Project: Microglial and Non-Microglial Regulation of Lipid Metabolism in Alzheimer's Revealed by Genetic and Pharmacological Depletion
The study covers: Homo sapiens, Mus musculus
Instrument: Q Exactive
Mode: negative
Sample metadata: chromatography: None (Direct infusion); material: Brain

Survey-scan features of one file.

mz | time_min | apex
737.486 | 0.38 | 1.4e5
688.946 | 0.38 | 1.3e5
870.553 | 0.38 | 1.3e5
888.554 | 0.38 | 1.3e5
679.503 | 0.38 | 1.2e5
886.918 | 0.38 | 1.1e5
843.527 | 0.38 | 1.1e5
850.605 | 0.38 | 1.0e5
500.275 | 0.38 | 9.6e4
753.499 | 0.38 | 9.4e4
769.498 | 0.38 | 9.2e4
952.928 | 0.38 | 8.9e4
721.500 | 0.38 | 8.7e4
850.567 | 0.38 | 8.6e4
596.961 | 0.38 | 7.8e4
887.844 | 0.38 | 7.6e4
942.921 | 0.38 | 7.1e4
918.925 | 0.38 | 6.7e4
661.531 | 0.38 | 6.4e4
558.330 | 0.38 | 6.4e4
670.956 | 0.38 | 6.0e4
642.366 | 0.70 | 7.4e4
503.144 | 0.71 | 1.0e5
848.650 | 0.71 | 7.7e4
611.092 | 0.74 | 5.8e5
776.554 | 0.78 | 1.2e5
920.921 | 0.78 | 1.2e5
954.923 | 0.78 | 1.1e5
500.959 | 0.78 | 1.5e5
854.930 | 0.78 | 8.5e4
754.937 | 0.78 | 8.2e4
834.525 | 0.80 | 4.5e6
794.543 | 0.80 | 4.4e6
768.527 | 0.80 | 3.2e6
790.534 | 0.80 | 2.5e6
686.472 | 0.80 | 2.3e6
708.434 | 0.80 | 2.0e6
834.618 | 0.80 | 1.9e6
862.649 | 0.80 | 1.6e6
766.535 | 0.80 | 1.5e6
765.564 | 0.80 | 1.3e6
844.639 | 0.80 | 1.3e6
822.574 | 0.80 | 1.2e6
722.449 | 0.80 | 1.2e6
788.540 | 0.80 | 1.1e6
885.545 | 0.80 | 1.0e6
860.634 | 0.80 | 9.5e5
721.518 | 0.80 | 6.9e5
797.544 | 0.80 | 5.8e5
693.467 | 0.80 | 5.6e5
844.558 | 0.80 | 5.6e5
816.527 | 0.80 | 5.4e5
810.519 | 0.80 | 3.6e5
786.522 | 0.80 | 3.5e5
820.559 | 0.80 | 3.3e5
728.556 | 0.80 | 3.3e5
906.630 | 0.80 | 3.1e5
751.544 | 0.80 | 3.1e5
847.640 | 0.80 | 2.9e5
806.543 | 0.80 | 2.8e5
891.638 | 0.80 | 2.4e5
806.587 | 0.80 | 2.3e5
742.535 | 0.80 | 2.2e5
816.572 | 0.80 | 1.3e5
760.510 | 0.80 | 1.3e5
756.587 | 0.80 | 1.1e5
812.514 | 0.80 | 1.1e5
814.548 | 0.80 | 1.1e5
659.535 | 0.80 | 1.0e5
831.523 | 0.80 | 1.0e5
565.436 | 0.80 | 9.5e4
886.603 | 0.80 | 9.3e4
824.496 | 0.80 | 9.3e4
717.523 | 0.80 | 8.9e4
858.618 | 0.80 | 8.4e4
850.519 | 0.80 | 8.0e4
819.528 | 0.80 | 7.7e4
870.554 | 0.80 | 7.6e4
876.665 | 0.80 | 6.7e4
627.376 | 0.80 | 6.0e4
842.623 | 0.80 | 6.0e4
839.635 | 0.80 | 6.0e4
778.510 | 0.81 | 1.4e6
826.512 | 0.81 | 9.6e5
802.511 | 0.81 | 7.4e5
840.527 | 0.81 | 4.3e5
726.540 | 0.81 | 3.6e5
586.494 | 0.81 | 3.6e5
763.507 | 0.81 | 3.2e5
700.525 | 0.81 | 2.9e5
798.480 | 0.81 | 2.6e5
736.501 | 0.81 | 2.2e5
832.603 | 0.81 | 1.8e5
812.535 | 0.81 | 1.8e5
839.558 | 0.81 | 1.6e5
784.501 | 0.81 | 1.3e5
869.562 | 0.81 | 1.2e5
832.513 | 0.81 | 1.1e5
884.533 | 0.81 | 1.0e5
866.542 | 0.81 | 9.2e4
800.477 | 0.81 | 8.4e4
767.516 | 0.81 | 8.4e4
744.410 | 0.81 | 8.2e4
806.500 | 0.81 | 8.2e4
866.515 | 0.81 | 7.5e4
820.929 | 0.81 | 7.3e4
952.831 | 0.81 | 7.0e4
628.540 | 0.81 | 6.0e4
746.509 | 0.82 | 7.3e5
722.510 | 0.82 | 6.5e5
600.509 | 0.82 | 4.6e5
878.598 | 0.82 | 2.8e5
904.614 | 0.82 | 2.2e5
778.571 | 0.82 | 2.0e5
762.561 | 0.82 | 1.8e5
780.527 | 0.82 | 1.6e5
681.470 | 0.82 | 1.5e5
752.496 | 0.82 | 1.3e5
754.571 | 0.82 | 1.2e5
763.548 | 0.82 | 1.0e5
863.653 | 0.83 | 8.4e5
836.615 | 0.83 | 5.0e5
864.646 | 0.83 | 4.9e5
767.561 | 0.83 | 3.7e5
818.624 | 0.83 | 2.2e5
830.519 | 0.83 | 2.1e5
598.494 | 0.83 | 1.7e5
887.551 | 0.83 | 1.7e5
725.449 | 0.83 | 1.6e5
818.523 | 0.83 | 1.6e5
837.533 | 0.83 | 1.4e5
588.490 | 0.83 | 1.2e5
793.595 | 0.83 | 1.2e5
807.546 | 0.83 | 1.2e5
808.501 | 0.83 | 1.1e5
758.485 | 0.83 | 1.1e5
743.539 | 0.83 | 9.9e4
816.608 | 0.83 | 8.8e4
847.558 | 0.83 | 8.4e4
832.639 | 0.83 | 7.7e4
815.552 | 0.83 | 7.2e4
737.486 | 0.83 | 6.3e4
678.431 | 0.84 | 2.8e6
720.515 | 0.84 | 1.7e6
796.541 | 0.84 | 1.4e6
774.540 | 0.84 | 1.2e6
888.619 | 0.84 | 1.1e6
575.441 | 0.84 | 9.5e5
762.504 | 0.84 | 6.2e5
771.527 | 0.84 | 4.2e5
848.632 | 0.84 | 4.2e5
797.561 | 0.84 | 3.3e5
838.554 | 0.84 | 3.0e5
817.531 | 0.84 | 2.7e5
778.556 | 0.84 | 2.5e5
868.558 | 0.84 | 2.3e5
782.486 | 0.84 | 2.2e5
716.520 | 0.84 | 2.1e5
764.533 | 0.84 | 1.9e5
883.529 | 0.84 | 1.8e5
986.833 | 0.84 | 1.6e5
762.518 | 0.84 | 1.6e5
857.513 | 0.84 | 1.6e5
738.503 | 0.84 | 1.6e5
524.275 | 0.84 | 1.5e5
829.512 | 0.84 | 1.5e5
701.528 | 0.84 | 1.3e5
792.527 | 0.84 | 1.2e5
799.484 | 0.84 | 1.1e5
800.496 | 0.84 | 9.8e4
813.538 | 0.84 | 8.9e4
544.314 | 0.84 | 8.7e4
629.488 | 0.84 | 8.6e4
657.519 | 0.84 | 8.0e4
986.912 | 0.84 | 7.8e4
831.546 | 0.84 | 6.0e4
750.540 | 0.85 | 6.0e5
711.434 | 0.85 | 2.7e5
744.551 | 0.85 | 2.6e5
811.522 | 0.85 | 2.0e5
821.562 | 0.85 | 1.8e5
766.513 | 0.85 | 1.7e5
842.524 | 0.85 | 1.5e5
587.497 | 0.85 | 1.5e5
843.546 | 0.85 | 9.1e4
530.298 | 0.85 | 7.8e4
882.526 | 0.85 | 7.1e4
679.503 | 0.85 | 6.7e4
682.587 | 0.85 | 6.6e4
820.621 | 0.86 | 6.0e4
830.543 | 0.88 | 1.0e5
740.424 | 0.89 | 9.6e4
858.518 | 0.89 | 7.9e4
821.541 | 0.89 | 7.2e4
682.474 | 0.89 | 6.2e4
810.538 | 0.90 | 2.1e5
654.944 | 0.92 | 9.7e4
554.951 | 0.92 | 7.6e4
727.544 | 0.92 | 1.7e5
702.467 | 0.92 | 7.5e4
